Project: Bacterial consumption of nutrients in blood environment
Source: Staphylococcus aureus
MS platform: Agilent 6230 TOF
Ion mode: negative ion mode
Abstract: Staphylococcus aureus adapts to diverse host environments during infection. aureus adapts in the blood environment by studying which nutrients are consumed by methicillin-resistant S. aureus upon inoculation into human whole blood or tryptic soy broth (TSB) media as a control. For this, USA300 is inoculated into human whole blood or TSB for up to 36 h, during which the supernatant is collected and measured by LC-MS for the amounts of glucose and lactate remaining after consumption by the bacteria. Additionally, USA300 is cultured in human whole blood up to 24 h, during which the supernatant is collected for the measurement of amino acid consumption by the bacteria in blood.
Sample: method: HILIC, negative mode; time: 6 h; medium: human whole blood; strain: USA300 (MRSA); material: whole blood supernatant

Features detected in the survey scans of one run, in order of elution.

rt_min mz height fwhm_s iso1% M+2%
3.56 737.454 2.4e4 56 - -
3.56 147.024 1.4e4 36 - -
3.56 617.154 1.1e4 16 - -
3.56 268.901 1.0e4 52 - -
3.56 299.143 1.0e4 17 - -
3.56 607.126 8.2e3 14 - -
3.56 599.096 7.5e3 19 - -
3.56 198.070 7.1e3 38 - -
3.58 601.137 3.5e4 15 23 -
3.58 204.980 9.1e3 14 - -
3.58 1037.976 8.4e3 6 - -
3.58 248.041 8.0e3 28 - -
3.58 779.053 6.7e3 16 - -
3.59 549.166 3.1e4 16 28 13
3.59 572.499 1.3e4 65 - -
3.59 573.494 1.3e4 57 40 -
3.59 659.095 1.1e4 15 - -
3.59 301.068 1.1e4 21 - -
3.59 597.097 1.0e4 14 - -
3.59 566.157 9.5e3 16 - -
3.59 841.053 7.8e3 14 - -
3.59 284.968 6.8e3 45 - -
3.59 251.071 6.6e3 6 - -
3.59 84.005 6.0e3 24 - -
3.59 717.054 6.0e3 15 - -
3.61 269.129 1.9e4 110 - -
3.61 221.901 1.5e4 71 - -
3.61 97.966 8.4e3 55 - -
3.61 284.046 6.1e3 32 - -
3.63 270.913 1.0e4 14 - -
3.63 223.899 7.0e3 46 - -
3.63 203.043 6.7e3 17 - -
3.64 137.891 2.3e4 79 - -
3.64 290.908 2.1e4 7 - -
3.64 255.030 2.0e4 16 - -
3.64 626.546 1.2e4 63 - -
3.64 156.923 1.0e4 86 - -
3.64 168.835 9.9e3 66 - -
3.64 175.039 8.9e3 18 - -
3.64 139.013 7.6e3 41 - -
3.66 230.009 1.5e4 42 - -
3.66 299.151 1.0e4 20 - -
3.66 138.887 9.9e3 46 - -
3.66 215.874 7.3e3 67 - -
3.68 172.834 1.2e4 72 - -
3.68 117.017 6.8e3 99 - -
3.69 116.929 3.1e4 88 - -
3.69 154.926 2.6e4 81 - -
3.69 599.522 2.4e4 64 30 -
3.69 763.475 2.1e4 40 36 -
3.69 92.927 1.6e4 113 - -
3.69 154.962 1.2e4 9 - -
3.69 301.071 1.1e4 4 - -
3.69 220.959 9.3e3 46 - -
3.69 309.993 7.4e3 10 - -
3.69 975.605 6.6e3 51 - -
3.69 397.147 6.4e3 30 - -
3.71 133.942 1.9e4 24 - -
3.71 164.006 7.1e3 18 - -
3.71 445.133 6.8e3 18 - -
3.71 343.885 6.4e3 30 - -
3.73 328.185 1.3e4 65 - -
3.73 251.079 7.1e3 5 - -
3.74 627.552 7.5e3 62 - -
3.74 216.028 6.0e3 37 - -
3.74 270.056 6.0e3 15 - -
3.76 354.914 1.5e4 8 - -
3.76 174.833 8.1e3 39 - -
3.76 222.911 7.9e3 31 - -
3.76 181.946 7.2e3 72 - -
3.78 598.515 3.4e4 61 - -
3.78 167.835 9.5e3 84 - -
3.78 369.120 8.8e3 35 - -
3.78 204.984 7.6e3 10 - -
3.78 163.964 7.0e3 44 - -
3.79 94.924 1.1e4 108 - -
3.79 209.022 8.6e3 25 - -
3.79 699.474 6.6e3 71 63 -
3.81 103.001 1.0e4 105 - -
3.81 336.899 8.9e3 8 - -
3.83 235.957 3.1e4 38 - -
3.83 309.993 7.7e3 14 - -
3.83 255.821 7.4e3 43 - -
3.83 397.148 6.0e3 11 - -
3.84 170.832 1.3e4 69 - -
3.84 288.934 1.3e4 6 - -
3.84 1021.608 1.1e4 6 - -
3.84 215.919 1.0e4 54 - -
3.84 204.978 8.8e3 13 - -
3.84 379.150 7.1e3 15 - -
3.84 284.965 6.3e3 14 - -
3.84 209.935 6.0e3 51 - -
3.86 236.928 8.5e3 7 - -
3.86 387.116 8.3e3 20 - -
3.86 570.133 7.1e3 33 - -
3.88 216.923 3.0e4 104 - -
3.88 379.085 1.0e4 19 - -
3.88 162.969 9.5e3 6 - -
3.88 570.136 7.1e3 11 - -
3.88 203.966 6.4e3 23 - -
3.89 219.958 3.5e4 87 - -
3.89 218.963 8.9e3 17 - -
3.91 321.914 1.8e4 40 - -
3.91 296.893 1.7e4 46 - -
3.91 282.984 1.2e4 20 - -
3.91 160.965 1.1e4 14 - -
3.91 277.906 8.1e3 53 - -
3.91 525.229 6.9e3 16 - -
3.91 186.004 6.9e3 13 - -
3.91 161.042 6.0e3 28 - -
3.93 840.532 1.5e4 30 55 -
3.93 296.977 7.2e3 31 - -
3.93 420.130 6.7e3 24 - -
3.94 241.940 2.9e4 44 - -
3.94 238.928 1.7e4 11 - -
3.94 356.893 9.1e3 20 - -
3.94 1056.938 6.2e3 15 - -
3.96 303.921 1.7e4 51 - -
3.96 236.921 1.3e4 29 - -
3.96 378.917 1.1e4 251 - -
3.96 336.908 1.1e4 5 - -
3.98 282.991 1.2e4 12 - -
3.98 295.903 1.1e4 10 - -
3.98 232.942 8.8e3 14 - -
3.99 293.908 2.2e4 19 - -
3.99 258.916 1.6e4 61 - -
3.99 356.888 1.0e4 7 - -
3.99 172.048 9.7e3 59 - -
3.99 374.879 7.5e3 22 - -
3.99 379.154 6.9e3 50 - -
4.01 238.923 1.9e4 22 - -
4.01 278.902 1.5e4 59 - -
4.03 293.911 2.2e4 8 - -
4.03 842.541 1.2e4 36 - -
4.03 222.942 1.2e4 12 - -
4.03 814.515 7.2e3 29 51 -
4.03 902.525 6.6e3 42 - -
4.04 301.925 2.5e4 48 - -
4.04 162.838 1.8e4 72 - -
4.04 223.949 1.7e4 92 - -
4.04 198.925 1.4e4 43 - -
4.04 195.934 1.0e4 67 - -
4.04 173.045 9.6e3 7 - -
4.04 634.328 9.0e3 40 - -
4.04 309.990 8.4e3 29 - -
4.04 201.044 7.1e3 18 - -
4.04 164.835 6.6e3 63 - -
4.06 318.919 8.5e3 30 - -
4.06 489.124 6.3e3 27 - -
4.06 259.040 6.0e3 10 - -
4.06 1023.481 6.0e3 16 - -
4.08 549.166 2.6e4 15 32 -
4.08 240.937 1.1e4 24 - -
4.08 162.966 7.3e3 11 - -
4.08 369.108 6.9e3 21 - -
4.08 936.493 6.3e3 36 - -
4.09 843.546 1.2e4 36 - -
4.09 601.138 1.2e4 15 - -
4.09 390.872 6.8e3 30 - -
4.09 439.235 6.4e3 12 - -
4.11 293.908 2.1e4 7 - -
4.11 878.532 1.6e4 32 - -
4.13 874.492 7.0e3 32 - -
4.14 884.518 1.3e4 34 63 -
4.14 320.916 1.0e4 45 - -
4.14 617.153 1.0e4 14 - -
4.14 490.304 9.6e3 12 - -
4.14 844.552 8.6e3 44 66 -
4.14 286.943 7.5e3 15 - -
4.16 633.324 2.0e4 42 - -
4.16 121.943 1.3e4 95 - -
4.16 133.940 1.2e4 27 - -
4.16 879.536 8.7e3 31 - -
4.16 607.127 7.8e3 13 - -
4.16 260.911 7.2e3 42 - -
4.16 236.091 6.7e3 32 - -
4.18 282.996 1.4e4 9 - -
4.18 264.940 1.2e4 22 - -
4.18 1022.483 1.1e4 17 - -
4.19 160.841 2.0e4 76 - -
4.19 256.930 1.8e4 16 - -
4.19 204.975 1.1e4 10 - -
4.19 356.898 9.2e3 14 - -
4.21 246.007 3.2e4 12 - -
4.21 850.557 2.2e4 35 53 -
4.21 189.003 9.4e3 52 - -
4.21 248.037 8.4e3 9 - -
4.23 293.914 2.0e4 12 - -
4.23 129.016 9.5e3 12 - -
4.23 162.962 6.6e3 14 - -
4.24 1037.990 9.3e3 42 - -
4.26 178.942 2.6e4 93 - -
4.26 148.969 1.1e4 86 - -
4.26 252.015 1.0e4 18 - -
4.26 174.972 1.0e4 11 - -
4.26 299.925 8.5e3 65 - -
4.26 259.044 7.7e3 11 - -
4.26 918.541 7.5e3 27 - -
4.28 158.990 2.4e4 147 - -
4.28 278.113 1.4e4 47 - -
4.28 351.057 7.3e3 42 - -
4.28 375.181 6.1e3 6 - -
4.29 222.948 1.4e4 19 - -
4.29 224.046 1.2e4 47 - -
4.29 232.940 9.5e3 33 - -
4.29 251.080 6.8e3 9 - -
4.31 222.050 2.9e4 56 - -
4.31 852.570 1.9e4 35 56 -
4.31 824.544 1.2e4 32 49 -
4.31 245.030 8.0e3 29 - -
4.33 283.003 1.6e4 32 - -
4.33 366.158 8.2e3 60 - -
4.33 876.503 7.4e3 40 - -
4.33 920.553 6.7e3 31 - -
4.33 183.004 6.6e3 18 - -
4.33 912.511 6.2e3 38 - -
4.34 282.999 1.5e4 8 - -
4.34 137.002 1.0e4 22 - -
4.34 356.900 9.5e3 5 - -
4.34 385.939 6.6e3 150 - -
4.36 216.024 9.0e3 22 - -
4.38 364.164 1.7e4 35 - -
4.38 348.167 1.2e4 42 - -
4.38 391.182 1.0e4 56 - -
4.38 252.019 9.5e3 11 - -
4.38 952.506 8.7e3 35 54 84
4.38 525.232 6.4e3 13 - -
4.39 1022.486 1.2e4 8 58 -
4.39 279.076 1.1e4 16 - -
4.39 248.041 8.6e3 11 - -
4.39 338.912 6.8e3 25 - -
4.39 996.489 6.3e3 41 - -
4.39 259.124 6.1e3 42 - -
4.41 894.546 2.4e4 32 56 -
4.41 819.544 1.5e4 44 - -
4.41 159.064 1.4e4 68 - -
4.41 855.569 8.2e3 11 - -
4.41 403.261 6.1e3 57 - -
4.41 219.007 6.1e3 13 - -
4.43 151.050 1.9e4 62 - -
4.43 829.576 1.9e4 37 - -
4.43 164.956 1.4e4 109 - -
4.43 132.012 1.3e4 10 - -
4.43 886.527 1.1e4 41 65 -
4.43 190.069 9.1e3 17 - -
4.43 231.988 7.9e3 7 - -
4.43 877.506 6.4e3 39 - -
4.43 851.547 6.0e3 6 - -
4.44 514.323 3.5e4 9 32 -
4.44 275.942 1.7e4 19 - -
4.44 293.928 1.5e4 4 - -
4.44 962.528 9.4e3 35 74 -
4.44 503.154 6.1e3 14 - -
4.46 565.320 9.3e3 11 - -
4.46 358.195 7.8e3 13 - -
4.46 242.092 7.0e3 14 - -
4.46 442.183 7.0e3 25 - -
4.48 896.559 1.4e4 34 50 -
4.48 800.543 1.1e4 33 60 -
4.48 880.549 6.9e3 43 - -
4.48 309.988 6.4e3 19 - -
4.48 946.514 6.2e3 42 - -
4.49 276.919 2.9e4 7 - -
4.49 120.037 9.3e3 78 - -
4.51 89.024 2.4e4 83 - -
4.51 854.568 1.7e4 43 54 -
4.51 171.060 8.1e3 26 - -
4.53 256.942 1.6e4 9 - -
4.54 206.963 1.3e4 14 - -
4.54 99.971 9.7e3 71 - -
4.56 860.517 1.5e4 37 - -
4.56 160.960 1.3e4 47 - -
4.56 1022.506 1.1e4 19 - -
4.56 1038.003 1.0e4 66 - -
4.56 251.089 7.1e3 15 - -
4.56 129.019 7.0e3 12 - -
4.56 327.179 6.8e3 9 - -
4.58 300.065 2.3e4 71 - -
4.58 111.858 1.3e4 14 - -
4.58 104.954 1.1e4 84 - -
4.58 820.549 1.0e4 45 47 -
4.58 174.976 9.7e3 12 - -
4.59 870.546 3.4e4 37 - -
4.59 198.928 1.2e4 22 - -
4.59 206.960 1.1e4 8 - -
4.59 928.505 1.0e4 37 54 55
4.59 133.936 9.3e3 8 - -
4.59 257.047 8.6e3 23 - -
4.59 862.521 8.5e3 39 - -
4.59 302.070 8.3e3 24 - -
4.59 939.535 8.2e3 41 - -
4.59 922.541 6.2e3 34 71 -
4.61 186.002 1.3e4 43 - -
4.61 138.018 1.2e4 144 - -
4.63 229.997 1.5e4 8 - -
4.63 1094.475 1.3e4 9 61 32
4.63 355.919 1.2e4 52 - -
4.63 1116.460 1.0e4 12 55 -
4.63 278.906 8.3e3 37 - -
4.63 1138.437 6.7e3 10 62 -
4.64 276.928 2.5e4 11 - -
4.64 871.550 1.8e4 35 - -
4.66 804.568 2.6e4 41 37 -
4.66 938.530 1.4e4 37 - -
4.66 88.004 9.1e3 97 - -
4.66 861.521 8.6e3 35 - -
4.66 351.055 8.5e3 7 - -
4.66 795.534 8.4e3 43 - -
4.66 226.047 7.2e3 17 - -
4.69 311.038 2.6e4 15 - -
4.69 316.942 8.2e3 24 - -
4.69 1006.518 6.4e3 40 - -
4.71 102.957 3.3e4 81 - -
4.71 256.947 1.7e4 16 - -
4.71 270.053 1.2e4 57 - -
4.71 242.034 1.0e4 20 - -
4.71 872.557 8.9e3 42 - -
4.71 326.118 7.4e3 7 - -
4.71 287.950 6.5e3 32 - -
4.73 336.926 3.0e4 61 20 -
4.73 267.008 1.6e4 16 - -
4.73 186.006 1.3e4 12 - -
4.73 224.041 8.8e3 12 - -
4.73 101.967 7.1e3 67 - -
4.73 348.923 6.4e3 8 - -
4.74 276.931 2.5e4 12 - -
4.74 279.071 1.6e4 28 - -
4.74 111.863 1.2e4 14 - -
4.74 414.901 6.5e3 34 - -
4.74 366.923 6.1e3 21 - -
4.76 170.944 2.1e4 52 - -
4.76 252.015 1.2e4 25 - -
4.76 174.970 8.0e3 11 - -
4.76 259.045 7.7e3 19 - -
4.78 254.961 2.9e4 45 - -
4.78 1021.586 1.2e4 15 - -
4.78 332.926 8.3e3 30 - -
4.79 334.932 2.1e4 40 - -
4.79 204.970 1.6e4 57 - -
4.79 146.922 9.2e3 9 - -
4.81 360.987 1.8e4 50 - -
4.81 172.947 7.8e3 51 - -
4.83 218.960 1.6e4 61 - -
4.83 297.012 1.1e4 9 - -
4.83 187.008 1.1e4 84 - -
4.83 316.945 1.0e4 27 - -
4.83 157.010 1.0e4 39 - -
4.83 306.918 6.6e3 36 - -
4.84 350.925 2.0e4 32 25 -
4.84 293.043 1.7e4 25 - -
4.84 519.162 7.8e3 14 - -
4.84 338.920 7.0e3 37 - -
4.86 539.138 9.7e3 12 - -
4.86 118.926 8.7e3 46 - -
4.88 220.957 1.8e4 85 - -
4.88 541.140 9.2e3 10 - -
4.88 243.033 9.2e3 52 - -
4.88 153.974 9.0e3 32 - -
4.88 257.049 8.8e3 15 - -
4.88 224.044 6.7e3 18 - -
4.88 549.167 6.3e3 10 - -
4.89 271.953 9.2e3 40 - -
4.89 837.165 9.1e3 9 - -
4.89 831.591 6.1e3 49 - -
4.91 665.213 2.6e4 10 33 -
4.91 294.928 1.9e4 15 - -
4.91 769.177 1.8e4 12 36 53
4.91 847.193 1.5e4 10 41 -
4.91 759.148 9.9e3 10 - -
4.91 539.226 7.4e3 6 - -
4.91 761.146 7.3e3 8 - -
4.91 365.109 6.2e3 8 - -
4.91 348.923 6.2e3 6 - -
4.93 763.187 1.3e4 11 - -
4.93 728.210 1.1e4 11 - -
4.93 339.057 1.0e4 13 - -
4.93 146.922 8.3e3 9 - -
4.94 1094.476 9.5e3 11 56 -
4.94 232.054 7.3e3 9 - -
4.96 256.942 1.2e4 7 - -
4.96 1138.437 6.1e3 7 - -
4.96 219.071 6.0e3 9 - -
4.98 281.027 1.7e4 14 - -
4.98 1116.456 8.7e3 9 54 -
4.98 432.892 8.6e3 42 - -
4.98 348.072 7.3e3 10 - -
4.98 313.158 7.3e3 6 - -
4.98 296.980 7.0e3 4 - -
4.99 362.101 2.6e4 14 - -
4.99 235.955 2.2e4 44 - -
4.99 389.121 2.0e4 12 - -
4.99 326.121 1.5e4 13 - -
4.99 346.082 1.1e4 7 - -
4.99 356.912 1.1e4 46 - -
4.99 133.922 1.1e4 20 - -
4.99 303.922 1.0e4 18 - -
4.99 240.937 1.0e4 43 - -
4.99 798.248 8.0e3 9 - -
4.99 299.929 7.9e3 10 - -
4.99 255.053 7.8e3 6 - -
